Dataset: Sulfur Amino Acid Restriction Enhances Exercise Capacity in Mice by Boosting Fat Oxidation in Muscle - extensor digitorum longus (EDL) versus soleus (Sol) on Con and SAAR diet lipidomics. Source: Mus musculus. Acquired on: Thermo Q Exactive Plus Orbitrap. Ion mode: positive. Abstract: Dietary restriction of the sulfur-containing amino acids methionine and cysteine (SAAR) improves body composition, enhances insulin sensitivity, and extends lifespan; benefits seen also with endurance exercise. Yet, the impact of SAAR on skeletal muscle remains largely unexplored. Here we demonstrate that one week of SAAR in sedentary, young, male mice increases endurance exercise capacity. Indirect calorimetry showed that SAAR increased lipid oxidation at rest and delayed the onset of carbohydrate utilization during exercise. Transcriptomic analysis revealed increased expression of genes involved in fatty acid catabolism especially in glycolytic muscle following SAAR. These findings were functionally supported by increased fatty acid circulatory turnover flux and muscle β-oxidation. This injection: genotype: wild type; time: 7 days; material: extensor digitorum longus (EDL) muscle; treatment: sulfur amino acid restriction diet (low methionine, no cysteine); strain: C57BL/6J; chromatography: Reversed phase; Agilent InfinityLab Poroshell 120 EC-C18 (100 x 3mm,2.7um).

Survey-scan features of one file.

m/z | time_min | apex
834.324 | 14.64 | 2.1e5
892.654 | 14.66 | 6.1e5
845.589 | 14.66 | 4.1e5
824.557 | 14.66 | 2.5e5
839.612 | 14.66 | 2.2e5
780.554 | 14.69 | 4.0e5
787.302 | 14.69 | 2.5e5
834.098 | 14.69 | 1.9e5
580.493 | 14.71 | 2.3e5
726.543 | 14.73 | 1.8e6
720.591 | 14.73 | 1.6e6
772.526 | 14.73 | 6.8e5
809.652 | 14.73 | 2.6e5
809.863 | 14.73 | 2.1e5
848.555 | 14.73 | 2.0e5
811.335 | 14.73 | 1.9e5
445.367 | 14.78 | 6.3e5
647.459 | 14.78 | 6.1e5
868.653 | 14.78 | 2.1e5
842.568 | 14.80 | 8.0e5
426.336 | 14.80 | 7.6e5
820.585 | 14.83 | 1.1e6
752.560 | 14.83 | 5.2e5
556.493 | 14.83 | 3.4e5
793.276 | 14.83 | 3.2e5
778.567 | 14.83 | 2.8e5
820.622 | 14.83 | 2.3e5
796.564 | 14.85 | 1.2e6
465.466 | 14.85 | 5.1e5
482.493 | 14.85 | 2.1e5
806.604 | 14.85 | 2.0e5
495.404 | 14.87 | 1.2e6
791.844 | 14.87 | 6.0e5
580.603 | 14.87 | 4.2e5
679.376 | 14.87 | 2.7e5
564.535 | 14.89 | 1.4e6
879.658 | 14.89 | 6.1e5
865.642 | 14.89 | 4.9e5
935.738 | 14.89 | 3.9e5
651.509 | 14.89 | 3.1e5
563.576 | 14.89 | 2.2e5
909.669 | 14.92 | 1.0e6
546.524 | 14.92 | 8.5e5
639.374 | 14.92 | 4.3e5
676.528 | 14.92 | 3.5e5
891.658 | 14.92 | 3.1e5
793.257 | 14.92 | 2.9e5
652.517 | 14.92 | 2.8e5
467.409 | 14.92 | 2.8e5
800.558 | 14.92 | 2.6e5
925.656 | 14.92 | 2.5e5
355.070 | 14.92 | 2.4e5
893.675 | 14.92 | 2.1e5
653.519 | 14.92 | 2.0e5
694.496 | 14.94 | 8.5e5
439.251 | 14.94 | 7.8e5
624.418 | 14.94 | 7.0e5
475.378 | 14.94 | 5.1e5
708.511 | 14.94 | 3.9e5
724.507 | 14.94 | 2.9e5
663.639 | 14.94 | 2.1e5
894.672 | 14.94 | 2.0e5
625.576 | 14.96 | 9.5e5
680.480 | 14.96 | 6.4e5
934.734 | 14.96 | 5.9e5
706.495 | 14.96 | 3.4e5
652.507 | 14.96 | 2.5e5
651.517 | 14.96 | 2.0e5
545.456 | 14.99 | 5.1e5
732.554 | 14.99 | 4.8e5
738.544 | 14.99 | 3.4e5
627.534 | 14.99 | 3.0e5
830.510 | 14.99 | 2.3e5
547.399 | 14.99 | 2.0e5
540.462 | 15.01 | 1.5e6
772.631 | 15.01 | 8.5e5
822.600 | 15.01 | 3.0e5
684.204 | 15.01 | 2.8e5
754.619 | 15.01 | 2.5e5
868.585 | 15.01 | 2.3e5
596.525 | 15.01 | 2.0e5
790.537 | 15.03 | 8.5e5
717.614 | 15.03 | 7.6e5
674.290 | 15.03 | 6.5e5
684.612 | 15.03 | 5.7e5
751.413 | 15.03 | 5.6e5
584.561 | 15.03 | 5.1e5
610.541 | 15.03 | 2.7e5
840.552 | 15.03 | 2.4e5
630.510 | 15.06 | 1.1e6
784.584 | 15.06 | 9.7e5
960.750 | 15.06 | 8.2e5
282.279 | 15.06 | 4.9e5
802.597 | 15.06 | 4.9e5
413.266 | 15.06 | 4.3e5
859.601 | 15.06 | 3.4e5
659.600 | 15.06 | 2.1e5
582.509 | 15.08 | 1.4e6
552.535 | 15.08 | 1.3e6
534.525 | 15.08 | 7.1e5
610.624 | 15.08 | 6.3e5
559.517 | 15.08 | 5.5e5
699.604 | 15.08 | 4.6e5
638.656 | 15.08 | 4.2e5
582.593 | 15.08 | 3.6e5
870.598 | 15.08 | 3.3e5
910.734 | 15.08 | 2.7e5
824.616 | 15.10 | 1.6e6
624.640 | 15.10 | 1.0e6
636.640 | 15.10 | 9.4e5
791.344 | 15.10 | 8.8e5
724.525 | 15.10 | 7.2e5
647.459 | 15.10 | 6.7e5
770.606 | 15.10 | 6.7e5
479.409 | 15.10 | 5.3e5
510.394 | 15.10 | 5.1e5
796.299 | 15.10 | 4.3e5
797.579 | 15.10 | 3.4e5
436.342 | 15.10 | 2.9e5
479.320 | 15.10 | 2.6e5
840.587 | 15.10 | 2.3e5
816.551 | 15.13 | 9.1e5
764.560 | 15.13 | 7.2e5
794.604 | 15.13 | 6.9e5
537.879 | 15.13 | 3.5e5
561.451 | 15.13 | 2.6e5
683.657 | 15.15 | 8.9e5
731.685 | 15.15 | 5.6e5
664.589 | 15.15 | 5.3e5
384.326 | 15.15 | 4.9e5
587.338 | 15.15 | 2.4e5
791.707 | 15.15 | 2.4e5
659.478 | 15.17 | 1.3e6
490.389 | 15.17 | 8.1e5
580.494 | 15.17 | 6.7e5
585.449 | 15.17 | 4.5e5
756.698 | 15.17 | 3.4e5
621.520 | 15.17 | 2.5e5
592.603 | 15.17 | 2.5e5
645.520 | 15.17 | 2.4e5
826.572 | 15.17 | 2.3e5
862.632 | 15.20 | 1.7e6
702.236 | 15.20 | 4.8e5
730.655 | 15.20 | 2.9e5
844.585 | 15.20 | 2.7e5
427.393 | 15.20 | 2.5e5
762.657 | 15.20 | 2.0e5
452.482 | 15.20 | 1.9e5
553.390 | 15.20 | 1.9e5
720.554 | 15.22 | 8.4e5
445.367 | 15.22 | 5.0e5
686.213 | 15.22 | 4.8e5
688.210 | 15.22 | 2.9e5
846.669 | 15.22 | 2.2e5
828.551 | 15.24 | 6.4e5
796.621 | 15.24 | 6.2e5
772.622 | 15.24 | 5.7e5
833.651 | 15.24 | 4.5e5
704.232 | 15.24 | 2.9e5
656.525 | 15.27 | 1.5e6
756.635 | 15.27 | 5.1e5
495.405 | 15.27 | 3.6e5
360.323 | 15.27 | 2.5e5
536.468 | 15.27 | 2.5e5
805.679 | 15.27 | 2.4e5
762.771 | 15.27 | 2.3e5
729.650 | 15.29 | 5.6e5
288.289 | 15.29 | 4.6e5
692.692 | 15.29 | 4.3e5
851.635 | 15.29 | 3.8e5
484.269 | 15.29 | 3.4e5
632.526 | 15.29 | 3.1e5
559.426 | 15.29 | 2.8e5
510.525 | 15.29 | 2.5e5
860.614 | 15.29 | 2.5e5
311.258 | 15.29 | 2.2e5
625.588 | 15.29 | 2.1e5
277.179 | 15.29 | 2.0e5
418.258 | 15.31 | 9.6e5
478.316 | 15.31 | 8.9e5
376.211 | 15.31 | 7.3e5
893.674 | 15.31 | 3.8e5
718.645 | 15.31 | 3.6e5
617.431 | 15.31 | 3.4e5
718.617 | 15.31 | 3.4e5
512.301 | 15.31 | 3.3e5
603.608 | 15.31 | 3.1e5
359.204 | 15.31 | 3.1e5
863.662 | 15.31 | 3.0e5
725.397 | 15.31 | 2.7e5
700.607 | 15.31 | 2.5e5
600.462 | 15.31 | 2.3e5
358.310 | 15.31 | 2.2e5
447.347 | 15.31 | 2.2e5
613.480 | 15.31 | 2.1e5
526.316 | 15.31 | 2.0e5
831.695 | 15.34 | 8.0e5
783.673 | 15.34 | 7.1e5
620.561 | 15.34 | 6.6e5
822.637 | 15.34 | 5.8e5
